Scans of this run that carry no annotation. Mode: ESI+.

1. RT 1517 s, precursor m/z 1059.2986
281.113 (0.49), 282.176 (0.28)
283.112 (0.27), 342.113 (0.22)
355.148 (0.60), 356.231 (0.51)
357.195 (1.00), 358.140 (0.39)
359.139 (0.23), 430.114 (0.35)
431.123 (0.45), 432.176 (0.32)
506.273 (0.34), 507.119 (0.27)

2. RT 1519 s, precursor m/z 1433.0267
609.583 (0.36), 781.288 (0.34)
839.640 (0.27), 840.555 (0.49)
843.728 (0.61), 844.689 (1.00)
853.596 (0.68), 854.493 (0.34)
857.329 (0.88), 858.594 (0.92)
871.802 (0.53), 872.432 (0.39)
1343.788 (0.35), 1369.134 (0.45)

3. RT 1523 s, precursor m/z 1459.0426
575.593 (0.11), 589.543 (0.08)
731.617 (0.04), 839.401 (0.14)
841.301 (0.04), 853.465 (0.50)
857.494 (0.21), 859.574 (0.06)
867.465 (0.48), 871.453 (0.95)
881.511 (0.12), 885.451 (1.00)
897.638 (0.06), 899.630 (0.15)

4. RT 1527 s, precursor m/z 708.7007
181.187 (0.08), 184.154 (0.16)
360.963 (0.07), 428.340 (0.06)
632.657 (1.00), 650.588 (0.60)
651.608 (0.04), 662.830 (0.08)
676.934 (0.09), 690.768 (0.77)
691.765 (0.08)

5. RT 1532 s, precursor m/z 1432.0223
513.425 (0.16), 561.636 (0.64)
580.497 (0.22), 610.323 (0.59)
827.573 (0.62), 839.632 (0.29)
850.099 (0.90), 856.406 (0.35)
857.619 (1.00), 871.400 (0.72)
882.695 (0.25), 885.762 (0.17)
1391.043 (0.79), 1414.694 (0.50)

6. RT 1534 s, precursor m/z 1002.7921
451.405 (0.09), 452.397 (0.09)
504.359 (0.32), 605.837 (0.09)
657.623 (0.12), 720.703 (0.09)
738.653 (0.62), 766.744 (0.18)
819.827 (0.10), 911.708 (0.15)
934.831 (0.10), 983.775 (1.00)
984.866 (0.71), 985.943 (0.09)

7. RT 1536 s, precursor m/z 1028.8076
504.458 (0.22), 522.531 (0.05)
743.116 (0.03), 746.621 (0.27)
764.728 (1.00), 792.587 (0.09)
844.904 (0.10), 845.960 (0.14)
967.978 (0.03), 968.916 (0.18)
969.844 (0.09), 982.921 (0.06)
998.932 (0.08), 1011.133 (0.05)

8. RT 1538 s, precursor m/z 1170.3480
887.814 (0.75), 1031.765 (0.91)
1110.814 (0.42), 1112.896 (0.34)
1124.043 (1.00), 1130.558 (0.43)
1136.029 (0.57), 1139.168 (0.42)
1152.653 (0.75)

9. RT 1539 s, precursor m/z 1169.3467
723.691 (0.08), 832.729 (0.38)
878.678 (0.57), 971.889 (0.08)
1024.642 (0.23), 1088.762 (0.42)
1103.392 (0.23), 1138.855 (0.68)
1152.110 (1.00)

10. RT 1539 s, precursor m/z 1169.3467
282.102 (0.41), 865.386 (0.27)
887.970 (0.40), 905.748 (0.43)
997.909 (0.43), 1026.108 (0.40)
1046.092 (0.59), 1050.830 (0.39)
1084.568 (0.41), 1126.162 (1.00)
1128.632 (0.47), 1133.649 (0.20)
1151.125 (0.35), 1151.961 (0.26)

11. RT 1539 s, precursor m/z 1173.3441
746.674 (0.04), 779.875 (0.10)
891.367 (0.36), 970.397 (0.28)
1057.125 (0.26), 1090.781 (0.46)
1098.757 (0.08), 1132.840 (0.11)
1143.969 (0.07), 1154.774 (1.00)

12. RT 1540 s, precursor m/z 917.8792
268.301 (0.05), 338.307 (0.09)
367.334 (1.00), 605.601 (0.42)
917.880 (0.38)

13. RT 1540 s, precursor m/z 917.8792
605.908 (1.00), 899.900 (0.16)

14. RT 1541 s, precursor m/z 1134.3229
281.072 (0.22), 283.118 (0.15)
341.089 (0.20), 343.101 (0.16)
355.150 (0.41), 356.197 (0.35)
357.178 (0.50), 358.207 (0.38)
429.165 (0.25), 430.165 (0.32)
431.126 (0.71), 432.067 (0.42)
433.184 (0.43), 1051.887 (1.00)

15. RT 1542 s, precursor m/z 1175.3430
473.453 (0.17), 483.655 (0.29)
493.261 (0.15), 572.500 (0.29)
640.485 (0.28), 826.727 (0.33)
862.741 (0.18), 888.818 (0.41)
918.109 (0.17), 923.422 (0.17)
998.873 (0.16), 1132.749 (0.51)
1156.958 (1.00), 1158.138 (0.36)

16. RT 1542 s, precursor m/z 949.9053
268.301 (0.07), 338.307 (0.16)
399.360 (1.00), 400.363 (0.05)
605.601 (0.71), 606.604 (0.06)
949.906 (0.03)

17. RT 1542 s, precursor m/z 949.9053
399.686 (1.00), 605.702 (0.73)
606.335 (0.41)

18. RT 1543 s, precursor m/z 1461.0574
603.631 (0.21), 839.449 (0.16)
840.602 (0.14), 853.493 (0.62)
854.560 (0.48), 857.558 (0.19)
858.658 (0.29), 867.587 (0.51)
868.583 (0.67), 871.620 (0.76)
872.558 (0.99), 884.889 (0.21)
885.621 (0.68), 886.601 (1.00)

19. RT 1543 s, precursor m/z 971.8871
841.008 (0.04), 895.999 (0.04)
940.020 (1.00), 941.009 (0.34)
954.012 (0.05)

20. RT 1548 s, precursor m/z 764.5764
446.370 (0.04), 479.371 (0.03)
493.544 (0.04), 497.512 (0.21)
521.605 (0.05), 551.529 (0.05)
623.556 (0.12), 640.772 (0.05)
663.517 (0.08), 705.711 (0.04)
745.604 (0.52), 746.612 (1.00)
747.646 (0.04), 748.646 (0.07)

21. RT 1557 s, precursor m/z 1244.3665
621.422 (0.23), 897.024 (0.31)
923.137 (0.29), 925.150 (0.27)
953.306 (0.16), 1066.056 (0.39)
1159.329 (0.23), 1162.131 (0.19)
1182.425 (0.21), 1206.323 (0.35)
1208.447 (0.16), 1224.942 (0.28)
1226.244 (1.00), 1227.243 (0.26)

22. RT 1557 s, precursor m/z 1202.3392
149.046 (0.55), 167.056 (0.35)
221.085 (0.59), 225.044 (0.80)
239.096 (0.60), 281.052 (0.33)
285.011 (0.44), 299.063 (1.00)
341.019 (0.25), 344.977 (0.21)
355.071 (0.79), 359.030 (0.93)
415.038 (0.28), 429.091 (0.17)

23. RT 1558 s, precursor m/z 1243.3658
606.759 (0.12), 864.636 (0.15)
902.751 (0.21), 922.761 (1.00)
923.905 (0.19), 950.839 (0.29)
1094.109 (0.13), 1174.802 (0.11)
1183.028 (0.15), 1189.876 (0.25)
1215.540 (0.11), 1225.019 (0.63)
1226.032 (0.25), 1240.949 (0.14)

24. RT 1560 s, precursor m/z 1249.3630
355.043 (0.24), 621.253 (1.00)
712.510 (0.64), 911.637 (0.40)
930.944 (0.19), 940.249 (0.23)
1099.894 (0.65), 1113.483 (0.57)
1159.905 (0.94), 1188.979 (0.45)
1207.174 (0.73), 1213.896 (0.21)
1231.101 (0.18), 1231.799 (0.43)

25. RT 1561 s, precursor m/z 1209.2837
282.221 (0.56), 283.135 (0.51)
342.052 (0.53), 355.176 (0.48)
356.132 (0.41), 357.113 (0.58)
359.155 (0.44), 431.170 (0.89)
432.140 (0.61), 433.137 (1.00)
434.043 (0.61), 507.230 (0.65)

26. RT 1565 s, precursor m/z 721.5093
184.051 (1.00), 397.336 (0.32)
437.316 (0.22), 463.205 (0.16)
469.071 (0.17), 521.427 (0.20)
548.529 (0.15), 595.459 (0.39)
623.809 (0.15), 639.005 (0.24)
661.430 (0.33), 663.767 (0.34)
702.753 (0.46), 703.597 (0.88)

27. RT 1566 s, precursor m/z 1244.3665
979.599 (0.15), 982.855 (0.15)
1001.901 (0.16), 1052.686 (0.22)
1134.043 (0.15), 1156.720 (0.15)
1176.427 (0.13), 1177.520 (0.19)
1186.767 (0.51), 1203.300 (0.14)
1208.902 (0.15), 1226.263 (0.49)
1227.000 (1.00), 1228.223 (0.51)

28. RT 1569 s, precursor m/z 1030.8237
504.339 (0.31), 748.569 (0.22)
766.540 (1.00), 847.293 (0.15)
847.922 (0.24), 948.776 (0.57)
962.753 (0.36), 969.745 (0.11)
970.848 (0.41), 971.845 (0.20)
983.863 (0.12), 1000.510 (0.16)
1012.192 (0.12), 1013.088 (0.11)

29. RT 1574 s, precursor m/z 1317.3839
287.110 (0.31), 853.554 (0.47)
1142.706 (0.37), 1212.190 (0.54)
1236.539 (0.26), 1240.953 (0.34)
1255.924 (0.31), 1257.899 (0.52)
1261.473 (0.41), 1262.246 (0.39)
1267.151 (1.00), 1267.983 (0.40)
1300.278 (0.50)

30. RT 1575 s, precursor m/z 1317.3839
479.533 (0.11), 606.737 (0.06)
658.601 (0.16), 686.291 (0.15)
1013.456 (0.07), 1037.017 (0.15)
1061.041 (0.22), 1095.061 (0.13)
1162.117 (0.08), 1185.273 (0.08)
1205.173 (0.17), 1287.359 (0.19)
1299.098 (1.00), 1300.112 (0.19)

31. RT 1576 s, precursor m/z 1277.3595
267.127 (0.18), 281.111 (0.46)
327.146 (0.14), 341.212 (0.37)
355.135 (1.00), 356.166 (0.25)
357.166 (0.23), 429.129 (0.45)
430.344 (0.29), 431.214 (0.18)
503.168 (0.51), 504.332 (0.24)
505.212 (0.22), 1244.837 (0.18)

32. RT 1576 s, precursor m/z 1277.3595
281.037 (0.64), 282.035 (0.14)
324.978 (0.16), 327.012 (0.13)
341.067 (0.47), 342.119 (0.17)
355.089 (1.00), 356.078 (0.37)
369.352 (0.12), 429.114 (0.98)
430.086 (0.58), 503.087 (0.56)
504.205 (0.24), 577.001 (0.10)

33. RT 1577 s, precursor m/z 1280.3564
281.065 (0.52), 283.073 (0.39)
341.144 (0.53), 343.164 (0.34)
355.103 (0.92), 356.061 (0.59)
357.128 (1.00), 429.276 (0.40)
430.110 (0.54), 431.229 (0.81)
432.169 (0.27), 504.300 (0.58)
505.194 (0.44), 506.153 (0.23)

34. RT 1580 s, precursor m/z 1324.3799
561.781 (0.45), 635.582 (0.51)
689.417 (0.40), 788.592 (0.31)
1032.471 (0.63), 1119.823 (0.54)
1163.026 (0.32), 1274.260 (0.49)
1306.120 (1.00), 1321.938 (0.12)

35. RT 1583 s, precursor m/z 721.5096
184.039 (0.65), 366.388 (0.32)
397.285 (0.23), 437.311 (0.18)
454.557 (0.19), 544.629 (0.19)
595.470 (0.37), 597.594 (0.28)
623.546 (0.24), 639.383 (0.43)
663.522 (0.51), 702.739 (0.78)
703.662 (1.00), 704.494 (0.17)

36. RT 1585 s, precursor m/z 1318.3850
579.595 (0.17), 827.782 (0.13)
874.831 (0.20), 899.682 (0.18)
1026.900 (0.09), 1038.466 (0.21)
1257.507 (0.09), 1260.804 (0.63)
1274.213 (0.07), 1275.065 (0.12)
1275.984 (0.07), 1282.880 (0.13)
1287.713 (0.57), 1299.749 (1.00)

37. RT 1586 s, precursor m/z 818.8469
551.610 (1.00), 552.288 (0.67)
605.620 (0.25)

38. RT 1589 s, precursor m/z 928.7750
478.452 (0.08), 627.637 (0.16)
643.627 (0.18), 644.742 (0.13)
645.649 (0.13), 646.600 (0.13)
672.589 (0.10), 690.590 (0.12)
718.700 (0.07), 796.663 (0.07)
868.785 (0.08), 870.740 (0.06)
910.734 (1.00), 911.811 (0.23)

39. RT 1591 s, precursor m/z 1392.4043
817.704 (0.32), 1114.310 (0.33)
1260.333 (0.10), 1278.189 (0.17)
1367.132 (1.00)

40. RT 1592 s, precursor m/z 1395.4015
818.370 (0.28), 828.887 (0.72)
847.929 (0.42), 1259.446 (0.44)
1289.484 (0.19), 1299.473 (0.42)
1330.361 (0.32), 1360.185 (1.00)
1365.972 (0.26), 1367.439 (0.16)
1377.779 (0.62)

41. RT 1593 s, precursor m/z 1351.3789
281.060 (0.22), 355.133 (0.77)
502.780 (0.37), 1016.027 (0.50)
1267.116 (1.00), 1284.196 (0.48)
1292.628 (0.14), 1293.452 (0.52)

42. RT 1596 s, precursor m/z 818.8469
551.866 (1.00), 605.689 (0.10)

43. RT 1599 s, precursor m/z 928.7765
504.478 (0.21), 522.593 (0.09)
616.745 (0.10), 617.691 (0.11)
643.582 (0.28), 644.721 (0.29)
645.735 (0.14), 646.748 (0.15)
664.690 (0.16), 745.798 (0.10)
868.689 (0.25), 869.829 (0.10)
910.852 (1.00), 911.888 (0.14)

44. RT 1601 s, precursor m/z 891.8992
268.301 (0.06), 338.307 (0.13)
341.354 (1.00), 605.601 (0.76)
891.902 (0.05)

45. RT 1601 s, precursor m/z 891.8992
268.316 (0.07), 605.545 (0.78)
606.186 (1.00), 767.714 (0.03)

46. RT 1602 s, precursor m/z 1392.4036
787.833 (0.07), 875.682 (0.14)
972.749 (0.27), 1037.020 (0.08)
1078.919 (0.35), 1329.221 (0.28)
1335.230 (0.15), 1352.251 (0.14)
1355.320 (0.15), 1371.229 (0.38)
1372.283 (0.25), 1375.178 (1.00)
1376.233 (0.52), 1383.712 (0.23)

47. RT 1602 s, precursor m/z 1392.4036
322.950 (0.21), 817.461 (0.28)
853.863 (0.25), 950.953 (0.24)
970.742 (0.29), 1041.867 (0.26)
1107.951 (0.37), 1125.717 (0.29)
1333.442 (0.22), 1334.553 (0.20)
1345.195 (0.20), 1363.380 (0.20)
1374.058 (0.66), 1375.098 (1.00)

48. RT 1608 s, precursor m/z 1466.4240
838.590 (0.31), 863.467 (1.00)
877.643 (0.04), 901.342 (0.16)
1211.658 (0.57), 1416.138 (0.14)
1449.449 (0.47)

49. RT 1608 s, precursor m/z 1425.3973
326.032 (0.17), 341.317 (0.24)
355.106 (0.08), 416.157 (0.20)
417.171 (0.10), 504.255 (0.17)
849.619 (1.00), 851.552 (0.22)
950.674 (0.08), 1365.052 (0.49)
1371.549 (0.23), 1376.293 (0.15)
1401.708 (0.06), 1408.067 (0.04)

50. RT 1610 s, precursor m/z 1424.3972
429.168 (0.15), 575.748 (0.20)
771.530 (0.04), 821.472 (0.07)
849.494 (1.00), 1094.325 (0.07)
1153.938 (0.04), 1168.001 (0.08)
1182.040 (0.05), 1234.682 (0.06)
1362.474 (0.03), 1367.685 (0.13)
1374.038 (0.15), 1408.323 (0.04)

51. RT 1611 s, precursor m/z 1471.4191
874.678 (0.88), 878.759 (1.00)
880.649 (0.73), 903.675 (0.20)
904.604 (0.41), 1213.947 (0.40)
1215.515 (0.61), 1289.096 (0.21)
1299.211 (0.30), 1407.208 (0.81)
1413.104 (0.18), 1429.365 (0.63)
1449.125 (0.41), 1453.233 (0.34)

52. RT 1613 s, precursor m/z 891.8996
268.301 (0.07), 338.307 (0.15)
341.354 (1.00), 605.601 (0.74)
891.902 (0.04)

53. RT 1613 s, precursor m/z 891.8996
341.672 (1.00), 605.736 (0.81)
606.387 (0.34)

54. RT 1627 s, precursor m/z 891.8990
268.323 (0.05), 341.666 (1.00)
605.735 (0.86), 606.368 (0.31)

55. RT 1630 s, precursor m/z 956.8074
478.409 (0.39), 496.336 (0.38)
643.625 (0.24), 657.557 (1.00)
658.648 (0.97), 672.560 (0.41)
700.707 (0.71), 718.651 (0.94)
773.728 (0.26), 874.744 (0.24)
911.004 (0.25), 913.506 (0.30)
938.047 (0.45), 938.878 (0.80)

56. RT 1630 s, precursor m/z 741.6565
357.256 (0.11), 495.559 (0.18)
496.434 (0.17), 523.538 (0.10)
524.655 (0.20), 597.430 (0.10)
611.711 (0.09), 682.613 (0.13)
683.694 (0.15), 697.791 (0.14)
722.935 (0.23), 723.804 (1.00)
724.537 (0.23), 732.464 (0.11)

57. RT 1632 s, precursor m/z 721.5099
184.038 (0.93), 185.146 (0.35)
255.195 (0.26), 338.350 (0.47)
364.444 (0.35), 397.324 (0.36)
563.593 (0.25), 597.744 (0.21)
639.382 (0.39), 661.355 (0.24)
663.403 (0.22), 677.667 (0.22)
702.787 (0.86), 703.658 (1.00)

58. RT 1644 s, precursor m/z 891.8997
268.283 (0.06), 605.686 (1.00)
606.296 (0.43)

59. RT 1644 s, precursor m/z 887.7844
98.042 (0.19), 109.999 (0.19)
115.002 (0.18), 184.075 (1.00)
185.077 (0.19), 308.297 (0.19)
337.321 (0.37), 385.337 (0.21)
458.037 (0.19), 466.975 (0.20)
599.285 (0.20), 805.600 (0.20)
820.043 (0.20), 823.738 (0.21)

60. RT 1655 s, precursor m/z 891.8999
268.301 (0.05), 338.307 (0.13)
341.354 (1.00), 605.601 (0.75)
891.900 (0.05)

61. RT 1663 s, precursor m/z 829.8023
95.086 (0.07), 109.102 (0.05)
123.117 (0.03), 225.223 (0.13)
272.298 (0.09), 523.475 (0.42)
570.551 (1.00)

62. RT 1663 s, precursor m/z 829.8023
523.805 (1.00), 569.869 (0.17)
570.652 (0.72), 571.285 (0.52)
812.830 (0.06)

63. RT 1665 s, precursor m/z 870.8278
184.020 (0.46), 232.269 (0.36)
407.432 (0.28), 547.513 (0.29)
551.546 (0.31), 567.517 (0.31)
575.630 (0.47), 577.528 (0.64)
591.796 (0.41), 614.652 (0.52)
811.297 (0.28), 813.020 (0.85)
824.959 (0.48), 826.950 (1.00)

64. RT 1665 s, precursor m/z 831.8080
523.487 (0.10), 524.482 (0.24)
525.486 (0.20), 570.593 (0.31)
571.606 (1.00), 572.575 (0.87)
575.608 (0.03), 813.790 (0.04)
814.883 (0.07)

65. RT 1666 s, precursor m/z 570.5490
121.123 (0.09), 123.082 (0.12)
135.138 (0.19), 137.128 (0.09)
144.180 (0.03), 149.136 (0.12)
163.149 (0.06), 225.240 (1.00)
299.299 (0.29), 310.379 (0.04)
328.398 (0.27), 514.583 (0.03)

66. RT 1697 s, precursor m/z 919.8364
589.649 (0.10), 613.617 (0.19)
623.788 (0.12), 625.520 (0.20)
627.867 (0.24), 633.115 (0.26)
633.776 (1.00), 635.598 (0.64)
637.758 (0.32), 649.670 (0.41)
663.673 (0.44), 677.782 (0.11)
693.103 (0.08), 901.775 (0.23)

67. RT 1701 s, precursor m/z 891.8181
341.346 (0.23), 577.529 (0.04)
578.640 (0.07), 591.562 (0.54)
592.547 (1.00), 603.545 (0.22)
604.544 (0.44), 605.613 (0.38)
617.660 (0.03), 618.598 (0.05)
874.827 (0.14)

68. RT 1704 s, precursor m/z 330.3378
76.039 (0.06), 77.085 (0.16)
102.118 (0.15), 269.068 (0.54)
330.336 (1.00)

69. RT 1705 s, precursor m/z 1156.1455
268.319 (0.05), 338.324 (0.13)
605.695 (1.00), 606.334 (0.43)
1138.095 (0.10)

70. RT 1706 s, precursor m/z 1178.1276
841.062 (0.74), 842.031 (0.31)
1160.368 (1.00), 1161.360 (0.99)
1162.493 (0.19)

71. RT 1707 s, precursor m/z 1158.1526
268.301 (0.10), 269.305 (0.04)
338.307 (0.24), 339.310 (0.13)
605.602 (0.69), 606.605 (1.00)
607.608 (0.27), 1158.153 (0.03)

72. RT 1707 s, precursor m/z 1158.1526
338.410 (0.11), 339.405 (0.05)
605.881 (1.00), 606.594 (0.71)
607.310 (0.95), 1139.192 (0.13)
1140.225 (0.04)

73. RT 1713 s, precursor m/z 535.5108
123.147 (0.21), 127.131 (0.11)
137.149 (0.19), 141.179 (0.38)
149.173 (0.29), 155.201 (0.22)
169.175 (0.22), 225.226 (0.44)
237.289 (0.38), 257.171 (0.15)
281.127 (1.00), 307.344 (0.63)
517.427 (0.29), 526.994 (0.11)

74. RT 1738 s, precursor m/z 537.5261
99.036 (0.18), 113.155 (0.14)
123.139 (0.09), 127.161 (0.18)
141.164 (0.24), 169.140 (0.26)
183.230 (0.13), 225.261 (0.43)
239.279 (0.20), 257.267 (0.12)
263.305 (0.34), 280.202 (0.09)
281.293 (1.00), 297.321 (0.46)

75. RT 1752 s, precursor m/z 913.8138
599.605 (0.13), 600.585 (0.22)
601.555 (0.26), 602.581 (0.10)
606.610 (0.12), 607.642 (0.14)
627.608 (0.37), 628.621 (0.99)
629.619 (1.00), 630.617 (0.40)
631.626 (0.31), 655.660 (0.09)
656.670 (0.29), 657.658 (0.29)

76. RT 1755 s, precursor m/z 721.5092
184.131 (0.70), 349.332 (0.19)
397.330 (0.60), 574.753 (0.18)
580.589 (0.18), 592.715 (0.18)
597.435 (0.27), 638.880 (0.32)
653.143 (0.19), 661.583 (0.28)
663.461 (0.47), 676.619 (0.28)
702.931 (1.00), 703.736 (0.82)

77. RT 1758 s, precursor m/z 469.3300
171.031 (0.05), 327.327 (0.05)
329.218 (1.00), 343.323 (0.04)
387.227 (0.08), 409.062 (0.10)
411.201 (0.16), 451.349 (0.10)

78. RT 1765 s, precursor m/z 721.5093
184.073 (1.00), 397.305 (0.41)
401.243 (0.22), 463.404 (0.21)
488.431 (0.23), 597.688 (0.41)
632.497 (0.21), 661.144 (0.42)
661.841 (0.31), 663.587 (0.53)
685.834 (0.36), 702.816 (0.87)
703.782 (0.93), 704.594 (0.53)

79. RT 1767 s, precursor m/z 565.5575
127.106 (0.21), 141.115 (0.28)
155.098 (0.31), 169.176 (0.29)
183.097 (0.35), 197.185 (0.20)
225.212 (0.26), 239.180 (0.21)
253.290 (0.46), 281.308 (0.50)
291.302 (0.54), 297.213 (0.51)
309.253 (1.00), 325.399 (0.22)

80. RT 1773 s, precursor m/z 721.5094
184.064 (0.24), 397.295 (0.38)
437.304 (0.24), 521.683 (0.27)
581.357 (0.21), 634.650 (0.24)
639.469 (0.43), 653.110 (0.25)
660.850 (0.36), 661.684 (0.34)
663.315 (0.74), 663.996 (0.22)
677.625 (0.20), 703.567 (1.00)

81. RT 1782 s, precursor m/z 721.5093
184.071 (0.87), 397.312 (0.71)
415.177 (0.47), 464.519 (0.30)
574.741 (0.37), 588.684 (0.48)
639.286 (0.47), 661.310 (1.00)
662.659 (0.32), 663.470 (0.81)
695.420 (0.31), 702.771 (0.65)
703.775 (0.92), 704.707 (0.43)

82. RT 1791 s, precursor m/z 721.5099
183.999 (0.67), 364.320 (0.37)
397.330 (0.64), 465.446 (0.47)
563.411 (0.45), 571.506 (0.35)
577.523 (0.70), 601.594 (0.43)
636.247 (0.33), 639.227 (0.82)
660.869 (0.34), 663.655 (0.39)
702.974 (0.91), 703.756 (1.00)

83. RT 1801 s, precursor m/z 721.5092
184.089 (0.61), 397.357 (0.49)
533.178 (0.19), 557.007 (0.30)
601.325 (0.18), 604.347 (0.18)
636.200 (0.42), 639.495 (0.39)
652.325 (0.21), 653.256 (0.19)
661.444 (0.88), 663.506 (0.50)
702.679 (0.49), 703.755 (1.00)

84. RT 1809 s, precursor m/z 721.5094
184.094 (0.78), 364.446 (0.24)
397.392 (0.90), 469.350 (0.22)
601.576 (0.24), 636.597 (0.24)
639.058 (0.23), 653.295 (0.39)
661.681 (0.50), 663.402 (1.00)
687.350 (0.33), 702.706 (0.62)
703.720 (0.55), 704.712 (0.37)

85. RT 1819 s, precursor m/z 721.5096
184.061 (0.88), 397.457 (0.47)
437.479 (0.31), 462.498 (0.23)
581.377 (0.25), 589.507 (0.26)
597.562 (0.71), 636.374 (0.40)
639.288 (0.64), 653.049 (0.40)
661.467 (0.76), 663.523 (1.00)
702.767 (0.68), 703.857 (0.27)

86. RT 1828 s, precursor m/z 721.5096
184.162 (0.65), 397.360 (0.49)
554.369 (0.31), 581.324 (0.29)
585.235 (0.28), 605.319 (0.31)
636.252 (0.62), 639.082 (0.89)
639.862 (0.34), 660.803 (0.42)
661.647 (0.56), 663.398 (1.00)
702.838 (0.40), 703.725 (0.85)

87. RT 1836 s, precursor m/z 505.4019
253.172 (0.31), 365.177 (0.22)
421.447 (0.20), 423.073 (0.58)
437.226 (0.40), 445.327 (0.47)
446.248 (0.22), 447.303 (1.00)
459.664 (0.46), 461.369 (0.33)
469.485 (0.38), 486.552 (0.21)
488.475 (0.63), 496.357 (0.20)

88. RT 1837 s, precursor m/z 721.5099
184.069 (0.84), 365.276 (0.29)
397.225 (0.36), 597.646 (0.32)
603.329 (0.28), 638.053 (0.33)
639.141 (0.81), 650.910 (0.27)
653.067 (1.00), 660.937 (0.44)
661.700 (0.64), 663.458 (0.37)
702.489 (0.41), 703.705 (0.81)

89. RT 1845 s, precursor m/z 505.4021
253.069 (0.28), 341.212 (0.31)
379.249 (0.14), 389.157 (0.15)
423.166 (0.67), 433.438 (0.22)
437.117 (0.27), 445.235 (0.22)
446.208 (0.14), 447.101 (0.20)
475.246 (0.23), 487.578 (1.00)
488.422 (0.30), 496.927 (0.14)

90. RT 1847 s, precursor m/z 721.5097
184.078 (0.29), 397.292 (0.26)
571.319 (0.19), 585.246 (0.16)
595.395 (0.18), 597.587 (0.22)
613.892 (0.24), 636.434 (0.17)
639.233 (1.00), 653.215 (0.30)
661.227 (0.17), 663.410 (0.36)
703.260 (0.41), 704.367 (0.17)

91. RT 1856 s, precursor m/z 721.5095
184.030 (1.00), 397.359 (0.37)
437.278 (0.45), 575.607 (0.46)
579.222 (0.57), 581.415 (0.66)
601.466 (0.46), 633.514 (0.39)
636.616 (0.81), 639.154 (0.95)
653.039 (0.89), 661.443 (0.82)
663.431 (0.97), 703.537 (0.64)

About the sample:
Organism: Homo sapiens
Instrument: LTQ Orbitrap Velos
Preparation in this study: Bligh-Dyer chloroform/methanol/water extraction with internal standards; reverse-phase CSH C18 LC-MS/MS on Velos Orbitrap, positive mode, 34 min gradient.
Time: 48 h
Material: cells
Strain: HEK293T
Data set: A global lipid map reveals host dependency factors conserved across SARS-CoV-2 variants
